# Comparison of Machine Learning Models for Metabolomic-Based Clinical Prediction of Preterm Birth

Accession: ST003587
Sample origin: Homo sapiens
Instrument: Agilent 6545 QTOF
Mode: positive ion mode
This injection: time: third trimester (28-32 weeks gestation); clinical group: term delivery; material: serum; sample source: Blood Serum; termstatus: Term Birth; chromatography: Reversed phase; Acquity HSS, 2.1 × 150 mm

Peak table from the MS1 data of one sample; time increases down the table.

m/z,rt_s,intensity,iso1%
104.008,437,3.1e2,-
283.151,437,2.8e2,-
209.114,437,1.1e3,-
367.183,437,3.7e2,-
112.966,437,3.2e2,-
293.136,437,2.4e2,-
389.250,438,1.2e3,23
321.166,438,3.0e2,-
325.161,438,3.2e2,-
462.260,439,2.5e2,-
265.177,439,5.3e2,-
445.277,439,3.7e2,-
301.118,439,4.0e2,-
943.989,439,3.3e2,-
267.156,440,2.4e2,-
433.275,440,7.3e2,-
477.300,440,5.1e2,-
213.146,441,1.0e3,-
351.176,441,4.9e2,-
89.940,441,4.1e2,-
61.508,441,4.6e2,-
295.152,441,2.4e2,-
69.993,442,3.4e2,-
521.325,442,3.3e2,-
177.006,442,2.6e2,-
247.093,442,5.9e2,-
163.075,442,5.5e2,-
239.127,442,5.0e2,-
317.279,442,3.3e2,-
243.055,442,3.4e2,-
205.143,443,3.5e2,-
296.255,443,1.3e3,-
117.959,445,3.8e2,-
397.182,445,2.5e2,-
98.975,445,4.2e2,-
122.096,445,4.1e2,-
367.172,445,3.7e2,-
145.122,445,3.4e2,-
263.123,446,1.1e3,-
251.125,446,1.0e3,-
319.082,446,1.0e3,-
313.097,446,8.4e2,-
109.101,446,7.3e2,-
237.109,446,7.2e2,-
275.117,446,5.0e2,-
293.082,446,4.0e2,-
178.070,446,3.6e2,-
373.663,446,3.5e2,-
459.291,446,1.1e3,28
309.128,446,1.0e3,-
172.028,446,9.2e2,-
247.123,446,5.6e2,-
230.144,446,5.2e2,-
190.001,446,5.1e2,-
461.267,446,4.6e2,-
355.194,446,4.5e2,-
257.106,446,4.2e2,-
374.166,446,4.1e2,-
342.263,446,4.0e2,-
299.145,446,3.5e2,-
481.272,446,3.4e2,-
90.976,446,3.4e2,-
301.284,446,3.3e2,-
311.182,446,2.6e2,-
57.069,446,1.1e3,-
538.252,446,1.1e3,-
371.097,446,7.0e2,-
293.172,446,6.3e2,-
365.125,446,6.0e2,-
309.166,446,5.4e2,-
307.151,446,4.5e2,-
265.140,446,3.4e2,-
511.233,447,5.9e2,-
112.990,447,5.3e2,-
240.129,447,5.1e2,-
325.093,447,3.9e2,-
365.192,447,3.4e2,-
141.581,447,2.6e2,-
295.187,447,3.1e2,-
266.173,447,2.9e2,-
281.134,447,4.4e2,-
279.156,447,4.1e2,-
388.087,447,3.4e2,-
175.079,448,5.9e2,-
385.182,448,6.1e2,-
86.517,448,4.3e2,-
387.234,448,4.1e2,-
245.115,448,5.6e2,-
97.969,448,3.2e2,-
184.985,449,2.8e2,-
249.146,449,4.7e2,-
295.151,449,3.0e2,-
343.208,449,4.2e2,-
293.135,450,4.5e2,-
315.177,450,3.6e2,-
237.146,451,7.7e2,-
243.158,451,5.0e2,-
943.988,451,2.5e2,-
311.145,451,5.7e2,-
211.130,451,6.0e2,-
403.229,452,3.4e2,-
247.129,452,3.7e2,-
462.279,452,9.1e2,46
440.266,452,8.6e2,-
277.141,452,3.8e2,-
184.169,453,7.7e2,-
418.253,453,7.3e2,49
725.464,453,3.3e2,-
506.305,453,7.0e2,52
594.357,453,3.0e2,-
550.331,454,5.4e2,-
119.959,454,3.0e2,-
207.135,454,1.2e3,-
407.203,454,7.8e2,-
484.292,454,6.7e2,62
61.508,454,3.9e2,-
681.437,454,3.3e2,-
528.820,454,3.2e2,-
637.411,454,2.9e2,-
337.162,454,3.3e2,-
385.182,454,2.9e2,-
272.258,455,5.2e2,-
259.093,455,5.9e2,-
528.318,455,5.5e2,-
572.344,455,4.1e2,-
374.226,455,4.1e2,-
129.958,455,3.4e2,-
158.154,455,9.6e2,-
440.767,455,4.0e2,-
214.917,455,2.8e2,-
396.240,456,7.0e2,-
239.125,456,7.6e2,-
239.162,456,6.3e2,-
148.562,456,3.7e2,-
254.247,456,3.4e2,-
309.144,456,3.1e2,-
219.135,456,2.8e2,-
302.214,457,1.3e3,-
82.022,457,3.7e2,-
458.289,457,3.7e2,-
111.968,457,3.0e2,-
369.186,458,3.0e2,-
943.989,458,3.0e2,-
247.177,458,3.2e2,-
238.142,460,3.2e2,-
351.176,460,3.8e2,-
82.022,460,3.1e2,-
286.143,460,9.2e2,-
385.182,460,3.2e2,-
277.140,461,5.4e2,-
122.096,461,4.1e2,-
267.156,461,3.1e2,-
90.976,461,3.0e2,-
104.008,461,3.4e2,-
315.215,461,9.6e2,-
252.183,462,4.1e2,-
203.104,462,4.0e2,-
548.339,462,3.5e2,-
181.122,462,2.6e2,-
119.960,463,3.9e2,-
229.199,463,5.1e2,-
343.295,463,3.0e2,-
285.257,463,9.3e2,-
279.156,463,7.1e2,-
207.135,464,2.9e2,-
259.093,464,1.3e3,-
208.133,464,1.2e3,-
237.146,464,4.6e2,-
333.164,464,4.5e2,-
184.591,465,6.0e2,-
86.517,465,3.7e2,-
90.976,465,3.3e2,-
271.190,465,1.2e3,-
289.201,465,1.0e3,-
451.229,465,8.0e2,-
281.172,465,3.8e2,-
266.173,465,2.9e2,-
159.963,465,2.7e2,-
180.102,465,5.8e2,-
321.145,466,3.6e2,-
351.176,466,1.3e3,-
112.967,466,2.9e2,-
265.177,466,2.9e2,-
143.959,466,2.8e2,-
111.968,466,3.2e2,-
140.961,466,3.1e2,-
61.508,467,5.0e2,-
119.960,467,2.8e2,-
263.161,468,1.1e3,-
97.968,468,3.9e2,-
82.022,469,3.1e2,-
172.169,469,5.0e2,-
122.019,470,3.5e2,-
405.187,470,2.6e2,-
349.197,470,1.1e3,-
251.125,470,7.4e2,-
104.008,470,3.5e2,-
214.917,470,2.9e2,-
180.137,471,1.1e3,-
102.970,471,6.3e2,-
